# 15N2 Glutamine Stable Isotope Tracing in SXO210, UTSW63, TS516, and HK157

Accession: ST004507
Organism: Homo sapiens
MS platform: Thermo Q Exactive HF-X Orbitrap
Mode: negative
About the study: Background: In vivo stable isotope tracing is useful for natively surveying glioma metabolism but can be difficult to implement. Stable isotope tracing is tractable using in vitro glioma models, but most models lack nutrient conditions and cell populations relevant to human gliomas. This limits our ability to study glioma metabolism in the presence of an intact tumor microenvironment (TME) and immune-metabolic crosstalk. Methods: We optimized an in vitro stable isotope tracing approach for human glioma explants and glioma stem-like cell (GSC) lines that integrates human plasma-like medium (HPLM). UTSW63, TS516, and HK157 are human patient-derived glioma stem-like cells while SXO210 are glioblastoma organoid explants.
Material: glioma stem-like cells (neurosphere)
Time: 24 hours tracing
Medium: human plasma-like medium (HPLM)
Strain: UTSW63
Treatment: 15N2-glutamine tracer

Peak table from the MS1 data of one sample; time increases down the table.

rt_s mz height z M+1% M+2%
597 565.913 4.0e4 - - -
597 392.903 3.5e4 - - -
598 194.905 6.2e5 - - -
598 263.475 4.9e5 2 17 -
598 343.994 3.9e5 1 12 -
598 241.979 1.3e5 - - -
598 208.065 1.1e5 - - -
598 346.055 6.4e4 - - -
598 174.992 6.3e4 - - -
598 140.986 5.6e4 - - -
598 311.469 4.8e4 - - -
598 647.916 4.8e4 - - -
598 200.912 4.8e4 - - -
598 603.956 4.6e4 - - -
598 141.020 4.4e4 - - -
598 631.955 3.2e4 - - -
598 620.020 3.2e4 - - -
600 96.969 5.3e5 - - -
600 142.929 8.4e4 - - -
600 168.986 4.7e4 - - -
601 236.023 6.9e4 - - -
601 402.994 5.3e4 - - -
601 138.002 3.4e4 - - -
602 115.999 4.9e5 - - -
602 204.005 4.9e4 - - -
602 159.066 3.5e4 - - -
603 194.905 6.2e5 - - -
603 116.928 3.2e5 - - -
603 157.999 1.5e5 - - -
604 286.912 1.7e5 - - -
604 350.860 3.8e4 - - -
607 110.940 8.0e4 - - -
607 418.901 5.1e4 - - -
607 588.075 4.9e4 - - -
607 173.000 4.0e4 - - -
608 344.958 9.2e4 - - -
608 360.989 3.7e4 - - -
609 232.979 2.2e5 - - -
609 204.913 1.1e5 - - -
609 236.918 1.0e5 - - -
609 196.983 7.9e4 - - -
609 270.942 4.8e4 - - -
609 287.911 3.5e4 - - -
610 87.045 6.4e5 - - -
610 232.924 4.4e5 - - -
610 204.970 1.5e5 - - -
610 181.000 1.4e5 - - -
610 155.947 6.5e4 - - -
610 263.012 4.6e4 - - -
610 238.994 3.8e4 - - -
610 114.936 3.6e4 - - -
610 538.860 3.4e4 - - -
611 235.953 1.9e5 - - -
611 160.949 6.3e4 - - -
611 156.944 4.0e4 - - -
611 154.950 3.6e4 - - -
611 167.994 3.4e4 - - -
613 168.981 2.1e5 - - -
613 286.973 8.0e4 - - -
613 170.991 4.0e4 - - -
613 227.913 3.4e4 - - -
614 154.947 5.9e5 - - -
614 313.931 7.0e4 - - -
614 251.032 4.6e4 - - -
614 456.857 4.0e4 - - -
614 143.021 3.3e4 - - -
615 116.928 3.9e5 - - -
615 174.954 1.7e5 - - -
615 141.020 6.0e4 - - -
615 143.991 4.6e4 - - -
615 174.962 4.3e4 - - -
615 172.915 3.8e4 - - -
615 114.936 3.7e4 - - -
616 119.037 3.5e4 - - -
618 429.050 5.6e4 - - -
620 169.015 5.6e5 - - -
620 341.039 3.0e5 1 14 -
620 445.024 8.1e4 - - -
620 460.998 4.8e4 - - -
620 128.037 3.3e4 - - -
621 325.065 6.7e5 1 15 -
621 347.047 2.3e5 1 15 -
621 363.021 2.2e5 - - -
621 225.005 1.5e5 - - -
621 204.989 1.1e5 - - -
621 378.995 5.0e4 - - -
621 184.985 3.7e4 - - -
621 203.067 3.7e4 - - -
621 203.056 3.7e4 - - -
621 467.006 3.6e4 - - -
622 87.045 6.0e5 1 4 -
622 146.046 1.8e5 - - -
622 158.009 8.1e4 - - -
622 155.046 4.3e4 - - -
622 129.038 3.9e4 - - -
623 210.972 2.0e5 - - -
623 226.035 9.8e4 - - -
623 270.939 7.9e4 - - -
623 460.988 7.8e4 - - -
623 445.014 6.7e4 - - -
623 224.850 6.2e4 - - -
623 289.949 5.2e4 - - -
623 241.083 4.6e4 - - -
623 102.056 4.4e4 - - -
623 304.080 4.2e4 - - -
623 89.003 3.8e4 - - -
623 88.972 3.7e4 - - -
623 504.952 3.4e4 - - -
624 288.949 6.7e5 - - -
624 96.009 3.0e5 - - -
624 366.926 1.5e5 - - -
624 247.057 1.1e5 - - -
624 282.948 1.1e5 - - -
624 423.033 1.0e5 - - -
624 403.008 9.6e4 - - -
624 290.946 6.0e4 - - -
624 360.011 5.0e4 - - -
624 209.976 4.8e4 - - -
624 482.970 4.7e4 - - -
624 604.070 4.5e4 - - -
624 139.938 4.2e4 - - -
624 182.046 4.1e4 - - -
624 439.006 3.9e4 - - -
624 466.996 3.8e4 - - -
625 118.942 6.6e5 - - -
625 134.916 1.9e5 - - -
625 287.953 1.6e5 - - -
625 97.959 1.3e5 - - -
625 149.009 9.1e4 - - -
625 218.905 7.9e4 - - -
625 224.852 7.7e4 - - -
625 338.914 4.2e4 - - -
625 294.993 4.1e4 - - -
625 396.796 3.8e4 - - -
625 370.868 3.6e4 - - -
627 194.927 6.4e5 - - -
627 200.945 4.0e5 - - -
627 232.883 3.8e5 - - -
627 276.847 3.0e5 - - -
627 270.925 3.0e5 - - -
627 216.919 2.5e5 - - -
627 200.986 2.5e5 - - -
627 354.061 2.3e5 - - -
627 137.940 2.2e5 - - -
627 260.873 2.0e5 - - -
627 238.891 1.8e5 - - -
627 254.865 1.5e5 - - -
627 178.963 1.5e5 - - -
627 292.821 1.5e5 - - -
627 218.944 1.4e5 - - -
627 298.922 1.4e5 - - -
627 253.914 1.1e5 - - -
627 312.894 1.0e5 - - -
627 358.850 9.2e4 - - -
627 79.957 7.8e4 - - -
627 210.007 7.4e4 - - -
627 336.859 6.6e4 - - -
627 430.863 6.4e4 - - -
627 330.863 6.4e4 - - -
627 374.824 6.4e4 - - -
627 256.911 6.3e4 - - -
627 240.937 5.9e4 - - -
627 232.893 5.7e4 - - -
627 434.752 5.5e4 - - -
627 418.778 5.5e4 - - -
627 372.970 5.3e4 - - -
627 266.151 4.7e4 - - -
627 396.865 4.6e4 - - -
627 132.995 4.1e4 - - -
627 109.942 3.7e4 - - -
627 116.071 3.7e4 - - -
628 135.945 5.6e5 - - -
628 343.994 5.3e5 1 18 -
628 261.072 4.7e5 - - -
628 191.019 3.7e5 - - -
628 361.007 1.5e5 - - -
628 116.983 1.1e5 - - -
628 176.994 7.8e4 - - -
628 333.971 6.8e4 - - -
628 367.105 5.7e4 - - -
628 339.200 5.6e4 - - -
628 154.918 5.3e4 - - -
628 365.930 5.1e4 - - -
628 236.988 4.5e4 - - -
628 260.077 4.4e4 - - -
628 341.999 4.2e4 - - -
628 322.883 3.7e4 - - -
628 323.037 3.4e4 - - -
629 289.067 1.6e5 - - -
629 102.064 1.1e5 - - -
629 271.057 7.9e4 - - -
629 299.965 3.6e4 - - -
630 138.970 3.4e5 - - -
630 94.963 3.7e4 - - -
630 73.018 3.6e4 - - -
630 103.040 3.6e4 - - -
631 208.934 6.7e5 - - -
631 210.931 2.4e5 - - -
631 160.015 1.7e5 - - -
631 187.026 1.4e5 - - -
